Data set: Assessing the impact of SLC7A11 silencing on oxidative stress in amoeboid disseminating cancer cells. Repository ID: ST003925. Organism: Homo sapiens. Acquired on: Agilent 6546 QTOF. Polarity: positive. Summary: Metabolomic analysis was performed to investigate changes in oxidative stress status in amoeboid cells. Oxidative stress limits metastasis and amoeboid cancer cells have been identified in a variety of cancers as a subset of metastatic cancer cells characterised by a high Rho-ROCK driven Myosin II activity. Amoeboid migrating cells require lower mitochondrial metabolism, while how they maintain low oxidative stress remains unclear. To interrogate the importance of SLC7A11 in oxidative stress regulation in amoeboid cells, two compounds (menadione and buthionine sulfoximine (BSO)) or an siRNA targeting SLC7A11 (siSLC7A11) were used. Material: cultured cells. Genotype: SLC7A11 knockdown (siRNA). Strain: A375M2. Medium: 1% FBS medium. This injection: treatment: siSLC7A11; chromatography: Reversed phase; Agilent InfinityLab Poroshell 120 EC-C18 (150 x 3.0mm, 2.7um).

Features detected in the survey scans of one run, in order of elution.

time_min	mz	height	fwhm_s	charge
11.01	416.083	8.4e3	4	-
11.01	1022.008	8.1e3	11	3
11.01	1022.180	7.8e3	10	-
11.01	968.420	7.4e3	14	-
11.01	920.106	6.9e3	7	-
11.01	836.599	5.8e3	11	-
11.01	920.120	5.3e3	8	-
11.03	195.111	2.5e4	5	-
11.03	1022.166	8.3e3	15	-
11.03	992.523	7.1e3	8	-
11.03	1023.452	6.9e3	9	-
11.03	1022.048	6.5e3	8	-
11.03	968.215	6.1e3	8	-
11.03	1031.949	6.1e3	10	-
11.03	876.341	6.1e3	10	-
11.03	968.684	5.9e3	10	-
11.03	1082.173	5.8e3	8	-
11.03	1022.384	5.7e3	17	1
11.03	876.437	5.6e3	5	-
11.03	1021.945	5.4e3	10	3
11.04	277.114	2.1e4	5	-
11.04	1082.358	8.2e3	9	-
11.04	930.903	7.7e3	5	-
11.04	968.640	7.1e3	8	-
11.04	1082.236	7.0e3	7	-
11.04	920.209	6.9e3	8	-
11.04	969.530	6.4e3	10	-
11.04	1023.723	4.9e3	7	-
11.04	921.354	4.7e3	8	-
11.06	430.240	2.5e4	5	-
11.06	1022.058	7.2e3	11	-
11.06	1024.620	6.0e3	12	-
11.06	992.676	6.0e3	14	-
11.06	1029.233	5.7e3	8	-
11.06	683.227	5.2e3	14	-
11.08	968.372	9.0e3	12	-
11.08	1022.117	7.0e3	13	-
11.09	977.628	7.9e3	13	-
11.09	1082.295	6.4e3	12	-
11.09	974.969	5.7e3	13	-
